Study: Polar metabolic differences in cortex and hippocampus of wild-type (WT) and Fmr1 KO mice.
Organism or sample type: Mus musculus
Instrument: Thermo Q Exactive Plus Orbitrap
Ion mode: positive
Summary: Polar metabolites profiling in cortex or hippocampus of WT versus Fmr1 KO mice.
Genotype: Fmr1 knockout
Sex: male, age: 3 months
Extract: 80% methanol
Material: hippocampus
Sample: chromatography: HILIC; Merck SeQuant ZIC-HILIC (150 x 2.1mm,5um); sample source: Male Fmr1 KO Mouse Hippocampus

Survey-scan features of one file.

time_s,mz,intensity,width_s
904,172.097,4.8e4,23
904,86.006,4.6e4,48
904,186.114,4.1e4,19
906,840.498,1.0e5,12
906,118.091,4.3e4,6
906,242.175,4.0e4,20
906,107.086,3.3e4,12
910,118.091,4.9e4,15
910,89.108,4.4e4,29
910,164.115,3.4e4,9
912,840.601,1.0e5,4
912,115.070,4.6e4,10
912,212.087,4.6e4,18
912,164.128,4.1e4,22
913,932.937,5.8e4,16
913,85.077,5.2e4,38
913,216.158,5.1e4,28
913,139.050,4.9e4,28
913,238.167,4.2e4,16
913,120.024,3.4e4,20
915,988.352,7.9e4,9
915,109.076,5.1e4,18
915,249.185,3.9e4,12
916,933.497,5.2e4,9
916,215.223,4.3e4,73
916,126.091,3.4e4,12
918,934.052,1.3e5,54
918,884.945,8.6e4,12
918,288.196,4.8e4,15
918,212.105,4.7e4,7
918,272.185,3.6e4,28
919,933.941,1.7e5,25
919,98.072,3.9e4,12
920,112.095,5.1e4,95
920,118.090,4.9e4,26
920,79.022,4.9e4,54
920,142.159,4.1e4,13
920,218.211,3.7e4,22
922,988.408,1.0e5,29
922,251.200,4.8e4,86
922,86.006,4.6e4,35
923,884.681,1.3e5,20
923,934.105,6.8e4,7
923,166.123,4.0e4,41
923,180.102,3.5e4,9
926,118.083,5.5e4,18
926,186.185,4.3e4,26
926,134.118,4.0e4,13
928,253.216,4.8e4,82
929,133.086,4.3e4,20
929,155.107,4.3e4,23
929,136.112,3.6e4,20
929,169.086,3.5e4,10
932,988.643,2.0e5,26
932,164.128,3.8e4,7
932,98.060,3.8e4,9
932,137.025,3.6e4,7
932,92.058,3.4e4,23
934,147.076,2.3e5,6
934,365.207,3.5e4,15
937,884.627,1.7e5,7
937,118.091,5.5e4,23
937,212.106,5.1e4,19
938,172.112,4.8e4,23
939,216.158,8.8e4,13
939,159.075,7.9e4,12
939,243.185,6.9e4,13
939,129.048,6.2e4,23
939,101.108,5.0e4,20
939,98.072,4.5e4,28
939,311.945,4.2e4,12
941,161.132,3.8e4,13
942,85.077,5.2e4,32
942,271.227,3.8e4,44
942,325.143,3.3e4,13
944,162.929,5.5e4,108
944,288.196,4.0e4,10
945,884.893,7.9e4,20
945,134.118,4.7e4,37
945,144.102,4.1e4,22
945,452.880,4.0e4,35
945,140.011,3.3e4,7
948,932.830,6.7e4,12
948,138.055,3.6e4,13
950,884.838,9.2e4,16
950,297.242,5.0e4,48
951,840.649,6.4e4,7
951,112.076,4.5e4,26
953,933.996,1.1e5,34
953,288.955,4.4e4,70
953,212.106,4.3e4,26
953,186.185,4.3e4,16
953,180.138,4.0e4,34
954,988.878,9.6e4,57
954,198.185,4.2e4,47
957,89.108,4.6e4,41
957,118.091,4.6e4,7
957,155.107,4.0e4,22
958,988.406,1.1e5,13
958,884.893,6.7e4,15
